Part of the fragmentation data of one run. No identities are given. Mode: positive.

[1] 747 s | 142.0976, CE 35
95.9473|48
97.9374|999
114.0562|89
123.9494|110
124.9986|47
132.8975|72

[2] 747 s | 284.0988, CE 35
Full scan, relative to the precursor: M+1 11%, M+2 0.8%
152.0918|999

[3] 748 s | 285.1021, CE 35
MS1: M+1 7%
152.1056|851
153.0963|999

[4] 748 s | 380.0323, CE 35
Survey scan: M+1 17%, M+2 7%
311.9293|999

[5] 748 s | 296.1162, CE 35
260.1328|140
261.0331|48
278.1302|999

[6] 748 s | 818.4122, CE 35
472.2353|113
571.2144|61
665.8068|121
680.0212|579
687.8641|111
722.6195|121
728.0926|43
736.2974|419
736.9280|321
744.2347|143
744.9086|58
764.2073|55
778.0175|520
786.5599|999
800.6791|95
801.5663|188
808.4039|64

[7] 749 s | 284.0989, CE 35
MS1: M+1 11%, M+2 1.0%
152.0446|999

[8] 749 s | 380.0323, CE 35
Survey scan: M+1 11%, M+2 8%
311.9134|999

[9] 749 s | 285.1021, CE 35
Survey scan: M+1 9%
152.0968|800
153.1057|999

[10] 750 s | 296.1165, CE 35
260.1620|159
261.1796|44
278.1110|999

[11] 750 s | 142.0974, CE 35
60.0839|59
96.1236|48
97.9680|999
114.1562|100
124.0197|177
125.0400|55
133.0967|79

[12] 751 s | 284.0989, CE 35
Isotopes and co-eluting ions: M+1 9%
152.0999|999

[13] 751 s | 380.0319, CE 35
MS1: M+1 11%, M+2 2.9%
311.8834|999

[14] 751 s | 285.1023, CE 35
152.0766|908
153.0833|999
267.1554|54

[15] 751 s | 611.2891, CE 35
195.2347|116
196.1080|63
197.1700|64
236.2438|63
237.1834|67
365.2642|63
366.1970|108
367.2112|65
368.2068|65
369.3363|69
370.2786|71
397.2474|356
398.2237|630
399.2184|832
437.1487|125
438.1771|119
448.2323|161
449.2267|625
450.3049|999
578.5743|74
579.3224|413
593.2056|60

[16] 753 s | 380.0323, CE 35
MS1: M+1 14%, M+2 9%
311.9241|999

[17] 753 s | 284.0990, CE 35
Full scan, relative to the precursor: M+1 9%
152.0451|999

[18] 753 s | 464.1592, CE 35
137.1078|232
151.1000|159
181.0937|999
284.1314|42
301.8581|194

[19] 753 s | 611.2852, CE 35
195.1128|94
196.1424|96
236.1349|50
237.1411|48
365.3058|50
366.2365|71
367.2514|100
368.1929|45
369.2346|97
370.2863|83
397.1922|364
398.3347|690
399.2844|793
435.1542|51
437.1736|85
438.3073|160
448.2248|185
449.2341|624
450.2377|999
578.6008|46
579.3165|405
594.2803|56

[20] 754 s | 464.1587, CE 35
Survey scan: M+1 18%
137.1503|306
151.0990|160
181.0970|999
284.0932|42
301.8409|203

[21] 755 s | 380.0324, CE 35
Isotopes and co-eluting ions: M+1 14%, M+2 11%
312.0008|999

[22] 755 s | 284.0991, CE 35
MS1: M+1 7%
152.0810|999

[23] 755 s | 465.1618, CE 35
137.0462|180
151.1017|112
152.1548|57
181.0893|999
182.1426|763
301.8969|101
302.9532|189

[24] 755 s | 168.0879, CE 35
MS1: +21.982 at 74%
126.0687|558
151.0671|999

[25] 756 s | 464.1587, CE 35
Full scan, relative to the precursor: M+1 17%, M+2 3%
137.1091|246
151.1298|152
181.1277|999
284.1397|48
301.9976|167

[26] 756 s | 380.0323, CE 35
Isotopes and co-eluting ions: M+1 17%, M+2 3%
311.8903|999

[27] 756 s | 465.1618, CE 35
137.1495|172
138.1671|110
181.0867|999
182.1718|778
285.1778|54
301.7019|83
302.9779|183

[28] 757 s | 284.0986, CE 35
152.0647|999
266.8837|80

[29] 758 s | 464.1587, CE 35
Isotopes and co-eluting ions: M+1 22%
137.1331|233
151.1170|163
181.0692|999
284.2359|51
301.8433|212

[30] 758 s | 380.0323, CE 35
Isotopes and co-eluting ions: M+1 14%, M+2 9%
311.9343|999

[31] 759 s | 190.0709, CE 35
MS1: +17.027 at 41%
154.1286|397
172.0168|999

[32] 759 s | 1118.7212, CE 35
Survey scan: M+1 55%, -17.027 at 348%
1060.4600|999

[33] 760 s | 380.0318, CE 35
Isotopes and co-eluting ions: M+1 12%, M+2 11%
311.9118|999

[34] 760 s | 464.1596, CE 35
137.0971|195
138.1037|294
151.0739|140
181.1324|999
284.2028|45
301.9830|206

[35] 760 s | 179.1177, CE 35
91.1160|127
95.0057|80
116.0389|167
119.1312|86
129.1601|89
133.0122|346
135.1139|134
136.0713|45
138.1676|279
142.8989|144
147.0695|158
151.1043|564
156.1629|86
158.0478|979
161.0690|999
162.1317|199
166.9989|441
169.9250|125

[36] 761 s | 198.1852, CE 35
91.1225|41
93.1287|474
105.0776|79
106.0556|69
111.0986|364
140.0934|45
152.1143|47
156.1699|101
163.0482|135
175.0836|58
180.0971|999

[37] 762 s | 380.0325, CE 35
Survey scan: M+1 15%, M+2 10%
311.9424|999

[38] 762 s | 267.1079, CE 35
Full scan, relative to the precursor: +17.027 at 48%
87.0121|166
105.1205|245
167.1492|52
177.1869|48
203.1265|212
204.1043|72
211.1399|107
221.2523|58
222.7916|89
225.1102|46
226.0294|54
231.0789|123
235.1743|77
237.9011|66
238.9561|283
239.9228|105
249.0916|999
249.9105|255
250.9848|98
257.9834|189

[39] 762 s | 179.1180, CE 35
91.0637|47
104.9365|45
116.0887|236
122.1376|79
134.9793|58
138.1448|122
147.1210|131
151.1216|373
158.1846|999
161.1252|870
162.0460|79
166.8840|272
169.9738|73

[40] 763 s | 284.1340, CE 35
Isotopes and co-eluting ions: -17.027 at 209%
105.1087|150
152.1637|999
169.1187|90
171.9309|291
222.9740|47
224.9393|44
238.1995|99
239.1331|115
240.0684|121
241.8162|69
242.9771|150
245.9305|47
247.2457|49
248.2347|121
256.2377|46
260.9017|63
266.1888|394
266.9490|338
275.0266|85

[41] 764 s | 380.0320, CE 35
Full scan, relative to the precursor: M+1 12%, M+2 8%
311.9473|999

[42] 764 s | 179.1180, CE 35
91.0811|94
107.1247|48
119.1064|141
133.0030|310
134.9287|63
138.1218|180
147.0656|235
151.0070|415
155.9376|98
158.0210|999
161.1071|880
162.0985|148
166.8887|350
170.0329|82

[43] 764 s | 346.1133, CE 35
166.1461|147
184.0683|999

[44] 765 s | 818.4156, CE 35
415.2759|47
472.2758|92
571.3680|54
642.3646|64
665.9271|187
679.9346|587
687.9493|68
722.6569|106
736.4905|688
744.3025|194
769.3671|44
777.7846|370
778.4184|170
786.5346|999
800.7831|139
801.6500|138
808.3751|87

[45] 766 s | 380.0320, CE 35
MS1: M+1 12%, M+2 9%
311.9597|999

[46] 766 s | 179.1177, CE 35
90.9828|62
109.1381|55
116.1561|152
117.0065|76
119.1269|61
121.1628|114
123.0854|86
129.0995|135
132.1249|59
135.1533|74
137.0994|112
138.0233|289
143.1662|134
147.1743|230
151.0572|395
158.1207|999
159.1641|59
161.1508|647
162.0406|149
167.0011|246
167.9721|72
169.9856|164

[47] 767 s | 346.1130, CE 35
166.1844|142
184.0291|999

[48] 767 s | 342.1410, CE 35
180.0735|999

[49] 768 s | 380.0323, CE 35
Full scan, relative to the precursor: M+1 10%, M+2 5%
311.9499|999

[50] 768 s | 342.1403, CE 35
180.1394|999

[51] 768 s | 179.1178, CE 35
86.0792|172
103.1235|55
116.1310|77
119.0688|55
121.1601|59
122.9646|131
129.0542|71
133.1259|220
135.1733|80
138.1109|157
143.0381|91
147.1052|453
151.0468|305
156.1704|64
158.2032|999
161.0802|832
162.1324|145
167.0624|600

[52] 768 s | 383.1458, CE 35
204.1155|579
221.0847|999
315.0755|52
366.1928|191

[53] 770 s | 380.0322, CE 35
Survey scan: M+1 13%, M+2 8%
312.0045|999

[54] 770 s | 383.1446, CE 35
204.0946|668
221.1559|999
315.0919|55
366.2029|209

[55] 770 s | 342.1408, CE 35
180.1363|999

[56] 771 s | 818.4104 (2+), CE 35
472.2935|66
571.3506|55
665.7869|84
679.7580|363
680.3692|227
722.6099|144
736.4719|648
744.4361|93
777.8387|404
778.4973|234
786.5385|999
800.7553|80
801.4553|115
808.3249|61
994.3254|74
1065.3337|208
1066.5878|81
1164.5007|417
1165.6432|114
1221.4851|161
1222.5714|77
1358.8264|61

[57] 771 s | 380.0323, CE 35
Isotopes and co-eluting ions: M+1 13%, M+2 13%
311.9676|999

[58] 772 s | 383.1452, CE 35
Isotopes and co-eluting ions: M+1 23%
204.1296|558
221.0635|999
366.1018|179

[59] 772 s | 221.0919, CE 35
175.1253|537
203.0517|999

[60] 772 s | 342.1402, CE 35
180.0912|999

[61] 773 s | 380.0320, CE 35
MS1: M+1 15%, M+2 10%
311.9846|999

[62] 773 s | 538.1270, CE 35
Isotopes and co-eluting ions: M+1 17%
231.1586|83
306.0891|120
317.0559|56
334.0001|999
409.0486|586
520.1385|109

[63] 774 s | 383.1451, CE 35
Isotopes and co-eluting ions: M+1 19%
204.0959|606
221.0369|999
315.0821|43
366.1537|186

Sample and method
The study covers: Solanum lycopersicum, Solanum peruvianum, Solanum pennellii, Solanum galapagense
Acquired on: LTQ-FT (Thermo Fisher Scientific)
Sample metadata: organism: Solanum peruvianum; cultivar: LA0372; tissue: fruit
Project: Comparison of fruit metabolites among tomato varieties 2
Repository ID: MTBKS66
